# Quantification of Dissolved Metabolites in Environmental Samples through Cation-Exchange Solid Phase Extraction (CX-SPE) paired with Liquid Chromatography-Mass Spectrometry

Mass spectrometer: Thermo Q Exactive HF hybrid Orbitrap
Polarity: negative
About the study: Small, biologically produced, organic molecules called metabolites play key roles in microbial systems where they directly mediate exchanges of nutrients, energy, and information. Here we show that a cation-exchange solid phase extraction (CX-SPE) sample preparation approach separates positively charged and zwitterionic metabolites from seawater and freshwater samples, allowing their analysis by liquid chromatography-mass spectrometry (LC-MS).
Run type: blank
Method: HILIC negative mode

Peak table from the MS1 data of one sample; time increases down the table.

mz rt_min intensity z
141.074 3.66 1.2e5 -
87.019 3.66 1.0e5 -
163.007 3.66 8.7e4 -
145.040 3.66 7.0e4 -
221.082 3.68 1.5e5 -
61.027 3.69 7.1e4 -
212.134 3.69 6.0e4 -
122.035 3.71 2.1e5 -
209.009 3.71 4.8e4 -
251.106 3.71 4.6e4 -
228.205 3.71 4.2e4 -
91.021 3.72 1.2e5 -
174.513 3.72 9.0e4 -
165.041 3.72 5.5e4 -
193.073 3.72 5.5e4 -
177.092 3.72 4.9e4 -
115.050 3.72 4.6e4 -
111.044 3.72 4.6e4 -
178.054 3.72 4.5e4 -
116.928 3.74 2.7e5 -
215.002 3.74 1.8e5 -
242.013 3.74 1.0e5 -
127.076 3.74 7.4e4 -
199.062 3.74 6.8e4 -
139.014 3.74 4.2e4 -
155.071 3.76 1.5e5 -
167.053 3.76 1.4e5 -
225.982 3.76 1.4e5 -
154.014 3.76 9.1e4 -
189.981 3.76 7.4e4 -
230.013 3.76 7.3e4 -
154.063 3.76 6.0e4 -
111.008 3.76 5.6e4 -
124.040 3.76 4.3e4 -
201.023 3.77 3.2e5 -
122.024 3.77 1.3e5 -
170.082 3.77 4.3e4 -
155.988 3.79 2.3e5 -
205.042 3.79 7.8e4 -
64.000 3.79 7.4e4 -
178.051 3.79 6.1e4 -
209.987 3.79 5.7e4 -
136.862 3.79 4.9e4 -
135.044 3.79 4.3e4 -
439.086 3.80 8.5e4 -
226.990 3.80 7.7e4 -
150.055 3.80 4.6e4 -
207.066 3.82 2.0e5 -
103.039 3.82 1.2e5 -
61.004 3.82 5.4e4 -
226.010 3.82 5.2e4 -
140.985 3.82 5.0e4 -
78.973 3.82 4.4e4 -
95.984 3.82 4.4e4 -
139.965 3.83 2.8e5 -
194.906 3.83 1.2e5 -
61.017 3.83 9.2e4 -
227.181 3.83 6.4e4 -
205.050 3.83 4.6e4 -
173.013 3.85 2.4e5 2
347.035 3.85 1.2e5 -
188.939 3.85 6.4e4 -
322.040 3.85 5.2e4 -
172.070 3.85 4.6e4 -
224.044 3.87 1.9e5 -
225.052 3.87 1.6e5 -
232.925 3.87 1.3e5 -
194.076 3.87 1.2e5 -
204.034 3.87 1.1e5 -
152.035 3.87 9.1e4 -
153.030 3.87 7.1e4 -
228.070 3.87 4.8e4 -
288.910 3.87 4.8e4 -
94.962 3.87 4.5e4 -
250.145 3.87 4.1e4 -
200.002 3.88 1.5e5 -
164.035 3.88 1.3e5 -
216.015 3.90 4.5e4 -
160.515 3.90 4.4e4 -
138.067 3.91 3.1e5 -
108.019 3.91 2.4e5 -
123.067 3.91 2.3e5 -
69.008 3.91 1.8e5 -
104.024 3.91 1.5e5 -
94.004 3.91 7.0e4 -
151.051 3.91 6.3e4 -
113.023 3.91 6.3e4 -
178.073 3.91 5.4e4 -
115.050 3.91 5.3e4 -
379.139 3.91 4.8e4 -
110.975 3.93 1.7e5 -
138.030 3.93 6.4e4 -
182.510 3.94 7.1e4 -
134.972 3.94 4.7e4 -
193.050 3.97 4.1e4 -
182.009 3.99 1.1e5 -
183.510 4.02 8.7e4 -
116.029 4.04 1.5e5 -
115.039 4.07 3.1e5 -
113.035 4.07 9.1e4 -
98.035 4.07 7.5e4 -
82.953 4.07 6.3e4 -
208.043 4.07 4.7e4 -
225.077 4.07 4.2e4 -
66.009 4.08 3.1e5 -
189.089 4.08 5.8e4 -
139.062 4.08 5.2e4 -
210.501 4.08 4.7e4 -
95.024 4.10 2.8e5 -
108.056 4.10 2.5e5 -
97.040 4.10 1.7e5 -
67.029 4.10 1.6e5 -
76.987 4.10 1.2e5 -
107.037 4.10 1.1e5 -
111.019 4.10 1.1e5 -
110.043 4.10 8.2e4 -
84.027 4.10 5.9e4 -
134.059 4.11 8.5e4 -
140.046 4.11 7.2e4 -
108.045 4.11 6.5e4 -
255.101 4.11 6.3e4 -
68.024 4.11 5.9e4 -
165.041 4.11 5.4e4 -
326.188 4.11 5.2e4 -
257.116 4.11 4.8e4 -
178.062 4.11 4.8e4 -
196.065 4.13 9.5e4 -
185.154 4.13 5.0e4 -
136.942 4.13 4.8e4 -
209.999 4.15 1.9e5 -
116.029 4.15 1.6e5 -
200.058 4.16 5.9e4 -
66.017 4.16 4.9e4 -
96.044 4.16 4.2e4 -
61.027 4.18 6.6e4 -
328.156 4.18 5.8e4 -
228.070 4.18 5.6e4 -
61.116 4.19 1.6e5 -
212.133 4.19 8.6e4 -
241.218 4.19 5.5e4 -
222.078 4.19 4.3e4 -
82.960 4.19 4.2e4 -
133.059 4.21 9.0e4 -
187.073 4.21 7.0e4 -
117.019 4.21 6.4e4 -
176.046 4.21 4.7e4 -
119.036 4.21 4.6e4 -
94.004 4.21 4.2e4 -
204.089 4.22 9.6e4 -
265.149 4.22 7.2e4 -
61.027 4.22 5.6e4 -
243.009 4.22 4.9e4 -
241.085 4.22 4.9e4 -
192.030 4.24 1.2e5 -
194.046 4.26 9.0e4 -
113.024 4.26 5.7e4 -
161.035 4.26 4.7e4 -
261.114 4.26 4.1e4 -
242.013 4.27 1.1e5 -
227.176 4.27 4.9e4 -
158.035 4.27 4.6e4 -
115.029 4.29 9.9e4 -
175.062 4.30 3.1e5 -
66.009 4.30 2.9e5 -
90.009 4.30 2.6e5 -
162.067 4.30 2.6e5 -
144.056 4.30 2.5e5 -
135.067 4.30 2.5e5 -
173.083 4.30 2.5e5 -
134.072 4.30 2.4e5 -
162.078 4.30 2.4e5 -
172.062 4.30 2.3e5 -
116.025 4.30 2.2e5 -
108.019 4.30 2.2e5 -
189.078 4.30 2.2e5 -
108.056 4.30 2.1e5 -
93.008 4.30 2.0e5 -
149.046 4.30 2.0e5 -
121.040 4.30 1.9e5 -
161.083 4.30 1.7e5 -
119.061 4.30 1.6e5 -
174.078 4.30 1.5e5 -
190.073 4.30 1.5e5 -
202.074 4.30 1.4e5 -
210.079 4.30 1.4e5 -
148.062 4.30 1.3e5 -
160.062 4.30 1.3e5 -
216.089 4.30 1.3e5 -
225.090 4.30 1.2e5 -
183.067 4.30 1.1e5 -
156.056 4.30 1.1e5 -
133.040 4.30 1.1e5 -
109.051 4.30 1.1e5 -
158.047 4.30 1.1e5 -
84.019 4.30 1.1e5 -
188.094 4.30 1.1e5 -
191.094 4.30 1.0e5 -
79.029 4.30 9.9e4 -
174.067 4.30 9.6e4 -
119.024 4.30 9.6e4 -
